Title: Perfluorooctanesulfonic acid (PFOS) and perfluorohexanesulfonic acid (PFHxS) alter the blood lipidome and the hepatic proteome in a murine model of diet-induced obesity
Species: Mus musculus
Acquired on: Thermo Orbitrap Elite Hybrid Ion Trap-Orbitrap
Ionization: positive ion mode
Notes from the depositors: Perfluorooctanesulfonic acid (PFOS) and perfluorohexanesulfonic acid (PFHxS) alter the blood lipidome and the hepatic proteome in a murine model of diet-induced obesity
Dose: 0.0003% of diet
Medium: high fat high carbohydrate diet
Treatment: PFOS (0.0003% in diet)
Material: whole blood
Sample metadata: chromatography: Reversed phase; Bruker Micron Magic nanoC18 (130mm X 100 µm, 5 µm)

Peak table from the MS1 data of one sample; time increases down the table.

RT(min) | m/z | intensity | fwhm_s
31.62 | 628.195 | 1.6e3 | 8
31.62 | 584.356 | 1.2e3 | 27
31.62 | 818.212 | 1.0e3 | 8
31.62 | 369.142 | 8.9e2 | 12
31.75 | 653.124 | 1.5e3 | 336
31.75 | 449.149 | 9.8e2 | 71
31.77 | 601.189 | 2.8e3 | 14
31.82 | 387.098 | 1.5e3 | 25
31.82 | 760.220 | 1.4e3 | 76
31.82 | 707.923 | 1.1e3 | 34
31.82 | 670.174 | 1.0e3 | 65
31.82 | 626.381 | 9.6e2 | 25
31.82 | 688.386 | 9.0e2 | 16
31.87 | 596.154 | 1.5e3 | 80
31.87 | 689.158 | 1.4e3 | 103
31.87 | 471.306 | 1.4e3 | 18
31.87 | 471.183 | 1.1e3 | 15
31.87 | 743.193 | 9.5e2 | 53
31.92 | 636.871 | 9.1e2 | 19
31.98 | 850.251 | 7.2e3 | 11
31.98 | 815.214 | 3.9e3 | 12
31.98 | 855.206 | 2.1e3 | 13
31.98 | 633.150 | 1.9e3 | 13
31.98 | 853.249 | 1.8e3 | 13
31.98 | 818.211 | 1.6e3 | 19
31.98 | 562.128 | 1.1e3 | 21
31.98 | 1039.270 | 1.0e3 | 13
31.98 | 768.448 | 9.2e2 | 25
32.02 | 544.118 | 1.1e3 | 108
32.08 | 678.921 | 1.0e3 | 29
32.10 | 617.179 | 4.3e3 | 14
32.10 | 585.153 | 1.0e3 | 8
32.14 | 611.325 | 8.7e2 | 19
32.16 | 432.885 | 5.6e3 | 46
32.16 | 452.870 | 2.0e3 | 38
32.16 | 450.873 | 1.2e3 | 25
32.19 | 430.888 | 7.5e3 | 40
32.19 | 428.891 | 3.8e3 | 24
32.19 | 434.882 | 2.6e3 | 29
32.19 | 504.119 | 1.7e3 | 10
32.19 | 431.092 | 1.5e3 | 65
32.19 | 469.329 | 1.5e3 | 38
32.19 | 624.236 | 1.4e3 | 117
32.19 | 371.315 | 1.3e3 | 41
32.19 | 660.401 | 9.2e2 | 31
32.21 | 799.005 | 9.2e2 | 16
32.24 | 664.198 | 5.3e3 | 14
32.24 | 506.086 | 1.6e3 | 409
32.26 | 432.090 | 1.4e3 | 45
32.26 | 629.193 | 8.8e2 | 22
32.29 | 766.973 | 9.8e2 | 12
32.29 | 581.352 | 9.0e2 | 40
32.31 | 642.385 | 8.8e2 | 48
32.31 | 720.470 | 8.8e2 | 7
32.34 | 614.178 | 1.4e3 | 90
32.34 | 392.288 | 1.2e3 | 90
32.34 | 622.347 | 1.2e3 | 67
32.34 | 413.097 | 9.7e2 | 20
32.39 | 383.168 | 1.0e3 | 19
32.39 | 481.262 | 9.9e2 | 20
32.39 | 586.858 | 8.9e2 | 19
32.41 | 447.123 | 2.6e3 | 33
32.41 | 540.159 | 1.4e3 | 401
32.41 | 619.870 | 1.1e3 | 23
32.41 | 707.923 | 1.0e3 | 13
32.41 | 605.861 | 1.0e3 | 19
32.41 | 471.131 | 9.9e2 | 97
32.41 | 383.080 | 8.8e2 | 7
32.44 | 729.426 | 9.0e2 | 16
32.46 | 557.095 | 1.0e3 | 61
32.46 | 367.173 | 1.0e3 | 143
32.46 | 597.856 | 9.8e2 | 53
32.46 | 611.858 | 9.6e2 | 30
32.50 | 758.490 | 8.7e2 | 17
32.50 | 648.394 | 8.7e2 | 27
32.55 | 674.886 | 9.6e2 | 36
32.55 | 481.155 | 9.3e2 | 70
32.60 | 517.298 | 1.0e3 | 23
32.65 | 736.447 | 1.3e3 | 28
32.65 | 703.411 | 9.3e2 | 31
32.70 | 617.179 | 4.4e3 | 17
32.70 | 738.440 | 9.0e2 | 26
32.70 | 409.220 | 8.9e2 | 16
32.76 | 506.360 | 8.3e3 | 13
32.76 | 628.195 | 8.2e3 | 13
32.76 | 633.150 | 7.2e3 | 22
32.76 | 373.104 | 2.0e3 | 29
32.76 | 521.118 | 1.5e3 | 125
32.76 | 617.137 | 1.1e3 | 122
32.76 | 609.902 | 8.9e2 | 28
32.84 | 674.924 | 1.5e3 | 37
32.84 | 597.348 | 1.1e3 | 18
32.84 | 688.888 | 9.5e2 | 16
32.87 | 714.433 | 1.7e3 | 90
32.87 | 633.338 | 1.2e3 | 59
32.87 | 611.325 | 1.1e3 | 37
32.87 | 643.240 | 1.1e3 | 27
32.87 | 766.973 | 1.0e3 | 22
32.87 | 572.856 | 1.0e3 | 34
32.87 | 683.925 | 1.0e3 | 27
